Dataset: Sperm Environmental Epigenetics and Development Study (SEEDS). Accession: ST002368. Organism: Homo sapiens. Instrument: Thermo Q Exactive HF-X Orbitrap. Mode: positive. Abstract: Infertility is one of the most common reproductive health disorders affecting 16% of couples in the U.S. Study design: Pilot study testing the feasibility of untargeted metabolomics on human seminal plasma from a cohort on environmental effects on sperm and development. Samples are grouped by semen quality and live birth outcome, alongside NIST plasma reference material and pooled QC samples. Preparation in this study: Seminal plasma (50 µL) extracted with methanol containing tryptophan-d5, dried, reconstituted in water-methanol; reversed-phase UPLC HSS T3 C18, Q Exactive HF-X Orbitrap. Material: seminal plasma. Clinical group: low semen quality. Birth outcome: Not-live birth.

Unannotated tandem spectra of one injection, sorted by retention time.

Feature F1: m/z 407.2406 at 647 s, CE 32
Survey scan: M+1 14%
70.0650   54, 113.0739   24, 309.0813   31
371.1412   56, 389.1357   128, 393.2068   26
407.2429   1000

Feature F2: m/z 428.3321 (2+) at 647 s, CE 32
84.0811   312, 98.0969   90, 112.1121   499
129.1380   167, 143.2077   50, 159.1178   60
237.1093   70, 260.2150   57, 260.7168   51
299.1994   69, 301.2135   129, 319.2330   55
326.1925   51, 400.6250   54, 401.8170   56
410.3139   91, 418.8177   125, 419.3216   387
419.8173   178, 428.3379   1000, 519.4315   73
835.1482   47

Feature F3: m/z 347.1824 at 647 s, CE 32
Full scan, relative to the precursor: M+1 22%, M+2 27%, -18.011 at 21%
72.9378   77, 206.9294   87, 315.8392   105
329.2488   153, 347.1856   1000

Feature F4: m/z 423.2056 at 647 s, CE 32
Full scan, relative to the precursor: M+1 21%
67.9460   36, 355.1565   60, 369.2048   83
373.1703   325, 391.1784   1000, 409.1937   204

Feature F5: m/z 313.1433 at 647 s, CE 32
57.0704   34, 91.0544   372, 95.0855   34
100.9516   38, 137.0578   51, 142.9368   31
149.0237   163, 220.8863   39, 281.0505   242
283.0330   104, 284.9382   39, 296.9533   50
297.0468   80, 299.0613   1000, 300.0607   43

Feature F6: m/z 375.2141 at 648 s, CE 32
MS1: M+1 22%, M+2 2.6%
357.2022   21, 375.2142   1000

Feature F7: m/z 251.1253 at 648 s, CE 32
80.9477   127, 84.9600   125, 98.9850   205
99.0807   94, 116.9850   105, 143.0032   130
149.0233   127, 161.0115   234, 173.0117   384
174.9546   101, 188.9686   595, 191.0185   125
191.0608   93, 206.9803   1000, 218.9781   456
220.9990   94, 223.0171   90, 236.9927   600

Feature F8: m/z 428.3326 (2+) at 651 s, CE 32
84.0808   270, 98.0969   82, 112.1122   581
113.1162   42, 129.1391   121, 203.2241   51
260.2188   62, 301.2166   60, 383.8030   45
392.8171   67, 393.3099   56, 401.3188   104
401.8057   131, 410.3270   120, 410.8148   177
411.3158   54, 418.8269   118, 419.3264   369
419.8234   232, 428.3371   1000, 519.4246   51
648.4784   40

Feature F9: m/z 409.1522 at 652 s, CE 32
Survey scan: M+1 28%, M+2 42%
185.1313   559, 189.0032   781, 331.3555   538
391.1741   1000

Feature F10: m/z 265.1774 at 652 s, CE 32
84.9599   831, 95.0852   186, 96.9381   180
146.9745   236, 190.9872   202, 202.9849   478
207.1364   1000, 208.8820   213, 219.8987   239
220.9943   894, 227.9521   315, 236.9542   162
237.9084   699, 251.0060   326, 251.9257   287

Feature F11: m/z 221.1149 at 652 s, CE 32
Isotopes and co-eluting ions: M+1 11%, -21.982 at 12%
63.9717   68, 84.9598   344, 90.9768   118
99.0818   64, 100.9701   78, 118.9809   154
134.9772   80, 144.9962   141, 146.9731   67
158.9959   81, 160.9873   103, 161.0131   280
161.0960   65, 163.0067   522, 175.0051   344
179.0261   112, 203.1442   81, 207.0159   214
221.1167   1000

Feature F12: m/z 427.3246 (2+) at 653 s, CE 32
80.9480   54, 84.0805   217, 98.0971   64
100.9495   50, 112.1122   424, 129.1387   109
199.7349   59, 400.2957   59, 409.8017   88
417.8150   119, 418.3192   396, 418.8236   276
427.3295   1000, 725.4797   62

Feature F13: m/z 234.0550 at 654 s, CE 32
55.9350   201, 72.9372   344, 84.9597   567
90.9482   248, 99.0446   152, 102.9468   187
113.8771   135, 145.0490   888, 156.0408   213
158.9740   389, 173.0476   210, 174.0522   576
202.0477   1000, 202.0834   186, 219.9755   163
220.0268   228, 220.0650   183

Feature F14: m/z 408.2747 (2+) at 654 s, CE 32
77.3930   177, 92.8736   156, 108.8120   150
130.7545   193, 202.5891   246, 308.1867   346
408.2790   1000

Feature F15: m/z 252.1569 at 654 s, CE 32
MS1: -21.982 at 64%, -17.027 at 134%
84.9604   1000, 91.9949   240, 207.9801   404
237.9075   416, 238.9469   333

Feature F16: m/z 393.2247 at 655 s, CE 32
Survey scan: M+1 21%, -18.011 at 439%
52.9380   27, 95.4217   33, 393.2189   1000

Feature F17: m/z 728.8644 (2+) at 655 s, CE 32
120.0814   434, 136.0762   495, 165.0555   489
182.0819   729, 201.1244   1000, 216.0663   247
229.1198   520, 281.1514   655, 1063.4795   430

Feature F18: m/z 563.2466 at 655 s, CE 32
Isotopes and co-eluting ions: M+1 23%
70.0653   330, 157.0613   475, 387.2150   1000

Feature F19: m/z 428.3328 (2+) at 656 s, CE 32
72.0811   52, 84.0807   256, 98.0962   116
112.1122   492, 116.6487   36, 129.1390   98
301.2168   52, 383.7984   56, 401.3175   96
401.8120   96, 410.3221   138, 410.8146   149
418.8171   153, 419.3280   357, 419.8268   194
420.3219   49, 428.3341   1000, 521.4489   48

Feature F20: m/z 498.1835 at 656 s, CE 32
150.9471   546, 462.1490   613, 480.1610   1000

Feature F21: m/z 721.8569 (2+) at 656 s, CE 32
120.0812   482, 123.0434   90, 136.0755   377
165.0534   368, 182.0812   671, 201.1236   1000
202.1260   87, 213.1612   68, 227.0664   84
229.1180   354, 230.1141   89, 244.0964   70
245.0762   89, 281.1510   427, 358.1653   84
376.1870   103, 525.2269   83, 934.4658   82
936.3921   140, 1049.4778   242, 1050.4764   87
1162.5222   123

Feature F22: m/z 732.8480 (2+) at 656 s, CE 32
120.0808   595, 136.0758   396, 165.0547   291
182.0817   724, 201.1230   1000, 229.1161   210
281.1483   521, 536.2386   170, 642.3309   237
757.3472   217, 829.3350   191, 958.3733   266
1043.4266   196, 1071.4554   539, 1072.4436   210
1089.5126   165, 1156.5459   326, 1184.5581   939
1185.5171   313, 1236.5592   167, 1283.5891   188
1394.5571   142

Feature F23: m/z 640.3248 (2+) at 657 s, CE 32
94.3948   156, 101.7352   179, 110.0715   172
120.0805   399, 185.1651   173, 201.1231   1000
229.1204   360, 231.1711   233, 640.3334   325
936.3685   219

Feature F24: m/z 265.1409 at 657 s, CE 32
84.9600   255, 146.9758   96, 151.0753   1000
176.8986   95, 202.9861   303, 207.1365   150
219.9004   131, 220.9966   417, 232.9989   268
237.9098   251, 247.1321   197, 251.0080   201

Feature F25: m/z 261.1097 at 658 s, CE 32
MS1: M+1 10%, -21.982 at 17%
67.9338   8, 84.9591   15, 133.0143   8
135.0115   26, 145.1016   9, 153.0222   18
169.9233   14, 186.9291   13, 201.0411   26
204.9382   13, 214.9559   13, 220.8739   9
232.9662   14, 243.1278   7, 247.0462   9
261.1090   1000

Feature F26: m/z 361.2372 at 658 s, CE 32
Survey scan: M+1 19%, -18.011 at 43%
81.0698   465, 143.0838   411, 275.8540   336
325.2183   582, 343.2224   970, 361.2420   1000

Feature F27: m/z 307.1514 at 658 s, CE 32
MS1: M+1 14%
80.9484   50, 84.9598   82, 220.8815   94
222.8864   59, 278.8509   61, 302.7913   60
307.1479   1000

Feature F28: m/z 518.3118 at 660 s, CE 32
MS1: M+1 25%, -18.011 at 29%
119.0493   32, 123.0448   58, 130.1237   43
135.0684   51, 136.0762   83, 147.0437   42
165.0545   136, 182.0816   50, 219.1389   26
230.1556   60, 248.1646   778, 294.1703   1000
518.3066   42

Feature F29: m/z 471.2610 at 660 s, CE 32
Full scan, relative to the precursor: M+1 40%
100.9535   133, 137.0455   1000, 299.2013   204
317.2144   571

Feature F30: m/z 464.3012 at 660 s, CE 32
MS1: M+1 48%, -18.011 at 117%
52.6583   72, 81.8231   62, 84.0816   69
303.8061   71, 464.3054   1000

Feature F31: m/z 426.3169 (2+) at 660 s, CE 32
68.6014   241, 73.3179   250, 77.8732   234
82.9445   282, 84.0811   315, 90.4112   263
112.1127   1000, 198.7953   262, 417.3102   710
417.8130   548, 627.3531   393

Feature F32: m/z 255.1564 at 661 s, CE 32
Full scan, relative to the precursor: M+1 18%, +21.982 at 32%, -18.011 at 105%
80.9479   334, 84.9598   967, 123.0417   189
139.0734   564, 168.9238   166, 196.9198   596
212.9455   261, 214.9302   231, 223.0620   356
225.0437   423, 226.9273   197, 227.0243   574
228.8875   157, 240.8737   171, 240.9385   1000
241.0385   644, 241.9489   175

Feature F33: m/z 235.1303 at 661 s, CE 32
53.9142   100, 72.9368   88, 84.9597   331
100.9906   88, 136.9896   97, 145.0178   98
163.0286   158, 179.1077   215, 189.0445   357
202.8992   115, 203.0580   117, 206.9293   135
206.9737   107, 207.0531   267, 216.2645   95
220.9051   154, 220.9896   147, 235.1270   1000

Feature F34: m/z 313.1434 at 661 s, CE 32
57.0698   44, 80.9476   43, 83.0954   28
91.0541   337, 149.0234   157, 202.8742   33
220.8810   32, 265.0173   74, 278.9398   34
281.0511   194, 283.0298   141, 296.9539   67
297.0434   59, 299.0615   1000

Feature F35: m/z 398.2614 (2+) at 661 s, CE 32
57.5974   607, 61.6046   523, 81.0701   848
265.4373   618, 362.2491   752, 380.2540   1000

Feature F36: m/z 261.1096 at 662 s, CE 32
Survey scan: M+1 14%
84.9594   7, 135.0124   18, 201.0440   12
220.1571   7, 220.8729   6, 232.9686   8
261.1089   1000

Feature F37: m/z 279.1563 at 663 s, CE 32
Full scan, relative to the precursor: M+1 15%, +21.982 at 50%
71.0044   20, 72.9370   16, 80.9486   41
81.0707   21, 84.9599   71, 123.0418   31
149.0233   209, 153.0401   35, 163.0738   59
190.8739   21, 203.1050   48, 208.8824   40
214.9180   28, 218.8678   29, 221.1153   155
223.0743   25, 232.9276   68, 233.0712   41
235.8911   20, 247.0136   25, 261.1483   42
279.1581   1000

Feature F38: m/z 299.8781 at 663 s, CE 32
72.9368   262, 81.0705   228, 87.0452   201
105.9353   359, 117.0711   219, 133.1021   374
141.0916   958, 143.0868   310, 159.0865   259
159.1189   401, 201.1264   374, 211.1341   807
215.1441   341, 253.8446   290, 254.8449   308
255.8606   913, 272.8588   288, 281.1879   524
285.8640   1000

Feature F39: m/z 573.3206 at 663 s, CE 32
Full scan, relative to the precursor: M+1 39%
111.8531   79, 239.1059   1000, 299.2001   109
317.2115   217

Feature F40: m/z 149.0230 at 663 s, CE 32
55.0802   78, 84.9598   1000, 121.0298   122
149.0232   466

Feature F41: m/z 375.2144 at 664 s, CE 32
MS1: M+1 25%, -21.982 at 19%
357.2041   19, 375.2141   1000

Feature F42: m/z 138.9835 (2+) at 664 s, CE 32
90.0633   1000

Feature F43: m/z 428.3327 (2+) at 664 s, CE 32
77.3050   65, 84.0809   288, 89.8436   67
95.0860   88, 98.0970   93, 112.1121   592
129.1395   119, 139.1629   74, 213.1577   70
260.2193   78, 301.2172   82, 320.6996   84
364.2293   141, 401.8115   77, 410.3180   200
410.8152   127, 418.8201   182, 419.3264   429
419.8225   286, 428.3313   1000

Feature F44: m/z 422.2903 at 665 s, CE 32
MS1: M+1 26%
80.9484   67, 100.0451   60, 248.1639   100
276.1975   77, 303.8177   65, 314.2599   66
373.1756   80, 422.2864   1000

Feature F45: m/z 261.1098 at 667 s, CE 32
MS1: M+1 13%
135.0128   10, 139.0706   7, 261.1095   1000

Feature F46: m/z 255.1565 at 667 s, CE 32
80.9477   139, 81.0705   124, 84.9599   691
109.1021   154, 133.1027   151, 139.0739   424
145.1024   255, 147.1184   142, 159.1177   347
173.1317   152, 196.9210   340, 199.1469   169
211.0311   134, 213.0107   116, 222.9974   124
223.0633   260, 225.0441   251, 227.0230   403
240.9387   663, 241.0398   423, 241.9560   138
255.1575   1000

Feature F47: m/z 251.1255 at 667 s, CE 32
80.9481   142, 84.9598   198, 98.9851   304
161.0110   320, 173.0118   496, 173.0422   110
174.9547   124, 188.9697   665, 191.0241   129
192.9659   172, 206.9797   1000, 218.9803   441
219.0562   253, 236.9882   661

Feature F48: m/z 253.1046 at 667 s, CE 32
79.0011   119, 84.9601   1000, 95.0858   152
98.9844   212, 163.0061   194, 175.0062   208
206.9235   135, 224.9330   178, 238.9444   471

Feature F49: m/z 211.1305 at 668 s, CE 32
70.0654   320, 80.9478   178, 84.9595   251
92.9481   142, 102.9692   243, 104.9487   212
104.9851   550, 118.9634   316, 127.9565   298
132.9799   1000, 134.9947   386, 145.9662   518
150.9906   212, 159.9826   324, 163.0015   538
163.9747   161, 177.9928   339, 178.9837   670
179.1013   143, 183.1500   247, 196.9195   473
196.9600   168

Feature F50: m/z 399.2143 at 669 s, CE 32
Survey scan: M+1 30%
66.0317   27, 72.0804   28, 84.0804   44
105.9621   28, 303.9688   29, 399.2147   1000

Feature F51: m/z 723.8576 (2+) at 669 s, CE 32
110.0713   993, 195.0836   171, 199.1802   165
267.1133   220, 269.1582   278, 323.6562   138
381.1706   1000, 381.6717   398, 423.7161   175
437.7130   567, 438.2132   183, 487.2475   276
487.7460   198, 723.8485   231, 761.3231   333
846.8909   224, 847.3724   259, 874.4277   178
903.4230   203, 903.9111   234, 959.9818   195
960.4550   316

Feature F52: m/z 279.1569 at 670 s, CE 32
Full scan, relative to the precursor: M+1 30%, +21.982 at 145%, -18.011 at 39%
72.9375   67, 80.9478   86, 84.9595   201
89.0070   43, 100.9362   44, 145.0183   52
149.0238   615, 158.9277   45, 199.1948   46
208.8826   73, 214.9178   63, 232.9275   152
233.0718   115, 235.8916   52, 247.0108   50
251.0781   91, 265.0241   57, 265.1140   60
279.1585   1000

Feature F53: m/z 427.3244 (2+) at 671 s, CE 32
72.0809   43, 75.0918   39, 84.0809   354
98.0969   84, 112.1122   560, 113.1163   28
129.1382   130, 343.1883   30, 369.1646   88
400.3101   45, 400.8006   151, 401.3082   36
409.3156   143, 409.8082   330, 410.3080   133
417.8152   43, 418.3194   656, 418.8166   319
419.3172   74, 427.3273   1000, 707.5035   38

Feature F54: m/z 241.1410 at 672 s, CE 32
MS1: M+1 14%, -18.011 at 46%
84.0470   28, 84.9603   93, 99.0800   39
105.0341   124, 137.1643   34, 182.9412   43
183.9122   641, 183.9471   41, 196.9211   41
201.9223   225, 203.9363   34, 208.9872   62
209.1153   1000, 211.0296   43, 212.9835   36
219.9337   50, 223.1286   55, 227.0269   98
227.9367   171, 229.0033   144, 229.9171   47
241.1411   808

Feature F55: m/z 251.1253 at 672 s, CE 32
67.9351   98, 80.9486   116, 84.9597   180
98.9844   203, 142.9999   126, 161.0116   362
173.0130   401, 173.0509   98, 174.9566   206
174.9936   110, 188.9687   592, 191.0249   173
206.9801   1000, 218.9806   457, 219.0573   235
227.2746   111, 236.9905   615

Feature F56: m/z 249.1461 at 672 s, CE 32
58.9607   239, 84.9596   365, 90.9857   173
99.0804   327, 130.9997   178, 139.0731   141
152.9474   214, 156.8902   327, 170.9581   301
174.9014   329, 175.0272   181, 184.8865   143
188.9694   619, 189.0209   251, 192.9116   228
202.8966   771, 202.9836   456, 206.9788   306
208.8829   137, 217.0109   164, 220.9066   1000
220.9923   239

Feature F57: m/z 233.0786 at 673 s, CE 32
56.9650   48, 84.9598   211, 99.0806   86
100.9911   85, 115.0060   35, 127.0069   34
155.0381   292, 156.9903   32, 171.0053   64
173.0487   754, 175.0012   55, 183.0331   70
187.0006   80, 187.0625   65, 189.0167   108
191.0580   137, 201.0455   1000, 205.0122   185
205.0744   174, 219.0216   350, 223.0850   36
233.0762   103

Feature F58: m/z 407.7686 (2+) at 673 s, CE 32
84.0808   1000, 95.0867   488, 102.4205   472
341.8402   587, 355.0504   496, 371.1221   590
371.2406   542, 380.2499   666, 380.7483   489
381.2402   682, 387.5064   476, 389.1432   609
475.2087   560, 689.7507   493

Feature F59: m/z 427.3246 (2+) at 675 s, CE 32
70.0649   62, 75.0917   36, 84.0810   289
84.2559   33, 98.0970   78, 112.1123   463
127.6671   33, 129.1387   130, 391.7975   66
400.8025   141, 401.3025   52, 409.3147   107
409.8082   267, 410.3079   121, 417.8102   52
418.3194   702, 418.8200   339, 419.3103   51
427.3283   1000, 519.4353   41, 664.4586   48

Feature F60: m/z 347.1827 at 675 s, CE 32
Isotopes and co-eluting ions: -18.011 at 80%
80.9473   119, 162.9899   192, 206.9301   107
233.0723   128, 302.7969   133, 315.8356   132
333.8510   178, 347.1876   1000
